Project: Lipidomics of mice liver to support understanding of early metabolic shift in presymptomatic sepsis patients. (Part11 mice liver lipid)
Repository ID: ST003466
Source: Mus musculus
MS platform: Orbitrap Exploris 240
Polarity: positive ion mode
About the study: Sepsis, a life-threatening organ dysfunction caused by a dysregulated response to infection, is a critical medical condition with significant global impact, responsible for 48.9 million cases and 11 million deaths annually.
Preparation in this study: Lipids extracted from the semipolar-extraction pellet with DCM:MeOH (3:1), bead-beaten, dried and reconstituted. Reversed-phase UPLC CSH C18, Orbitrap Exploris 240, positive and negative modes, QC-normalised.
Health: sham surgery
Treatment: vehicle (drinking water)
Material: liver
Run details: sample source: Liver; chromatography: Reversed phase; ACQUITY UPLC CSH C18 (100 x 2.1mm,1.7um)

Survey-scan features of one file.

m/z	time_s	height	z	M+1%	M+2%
407.316	236	2.4e5	1	28	-
596.488	236	2.3e5	1	46	-
688.161	236	2.1e6	1	61	49
638.463	237	3.2e5	1	33	-
666.495	237	1.9e5	-	-	-
643.420	237	1.8e5	1	56	-
716.193	237	1.7e5	1	60	57
854.539	238	2.8e5	1	50	-
694.525	238	2.3e5	1	41	-
886.559	240	2.1e5	1	54	-
371.240	241	2.7e5	1	19	-
732.221	242	5.7e5	1	72	45
586.439	242	4.3e5	1	41	11
822.147	242	4.0e5	1	73	56
513.349	242	3.4e5	1	36	-
669.154	242	3.1e5	1	52	43
760.255	242	2.6e5	-	-	-
709.147	242	2.1e5	1	70	52
761.255	242	2.1e5	1	73	27
746.238	242	1.9e5	1	72	53
841.499	242	3.8e5	1	46	15
857.465	242	2.2e5	1	51	-
654.458	242	2.2e5	1	37	-
710.521	242	1.8e5	1	51	-
819.517	243	4.3e5	1	36	11
682.488	243	2.1e5	1	39	-
398.399	243	1.9e5	-	-	-
852.230	244	3.1e5	1	67	63
814.559	245	3.4e5	1	44	-
297.279	245	2.1e5	1	29	-
595.137	246	6.4e5	1	56	45
312.326	246	5.1e5	1	22	-
606.476	246	4.0e5	1	37	-
707.170	246	2.8e5	1	71	54
505.087	246	2.8e5	1	41	36
730.245	247	8.6e5	1	70	48
568.458	247	3.9e5	1	30	-
723.143	247	2.5e5	1	65	69
624.520	247	2.3e5	1	56	-
685.185	247	1.7e5	-	-	-
638.271	248	3.9e5	1	54	37
617.153	248	2.6e5	1	52	47
720.875	248	1.8e5	-	-	-
624.255	249	2.0e6	1	54	36
202.078	249	1.1e6	-	-	-
503.107	249	3.1e5	1	45	33
299.062	249	2.7e5	-	-	-
656.226	249	2.3e5	1	54	-
203.086	249	2.1e5	-	-	-
372.103	249	1.8e5	-	-	-
503.887	250	1.4e6	2	72	-
822.564	250	4.2e5	1	46	-
1006.769	250	3.5e5	1	69	27
822.147	251	3.3e5	-	-	-
823.148	251	2.8e5	1	73	41
642.211	251	5.5e5	1	51	38
730.245	255	5.8e5	1	62	46
667.177	255	3.2e5	-	-	-
758.276	255	3.0e5	1	65	48
685.186	255	3.0e5	-	-	-
686.187	255	2.3e5	-	-	-
687.185	255	1.7e5	1	42	-
707.169	255	1.7e5	1	69	47
812.544	256	3.0e5	1	49	-
886.559	259	2.0e5	1	66	-
643.419	259	1.8e5	-	-	-
822.564	260	3.7e5	1	52	-
670.468	260	3.2e5	1	46	-
576.465	260	2.3e5	1	31	-
726.531	261	4.2e5	1	41	21
818.241	261	2.9e5	-	-	-
850.178	261	1.8e5	1	63	51
822.147	261	4.0e5	1	75	62
819.243	261	2.6e5	1	72	38
790.212	262	2.1e6	1	75	58
804.227	263	5.5e5	1	79	70
814.559	263	2.3e5	1	57	-
783.110	263	6.3e5	1	70	68
727.143	263	2.9e5	1	66	60
767.135	263	1.9e5	1	59	55
503.887	264	6.0e5	2	58	-
667.177	264	5.0e5	1	61	42
788.543	265	5.3e5	1	36	11
730.245	265	3.9e5	1	62	50
798.560	265	2.0e5	1	60	-
758.276	265	1.8e5	1	77	50
792.574	265	1.8e5	-	-	-
774.563	266	2.3e5	1	59	29
371.101	267	1.6e6	1	28	17
580.228	267	7.2e5	1	49	31
445.120	267	6.5e5	1	43	22
355.070	267	1.8e5	1	34	-
972.164	268	2.0e5	1	94	95
422.399	269	6.9e5	1	32	-
620.492	269	2.7e5	1	41	-
806.507	269	2.1e5	1	50	-
842.579	269	1.8e5	-	-	-
843.601	270	7.0e5	1	54	18
857.615	270	4.7e5	1	62	21
557.456	271	2.5e5	1	36	-
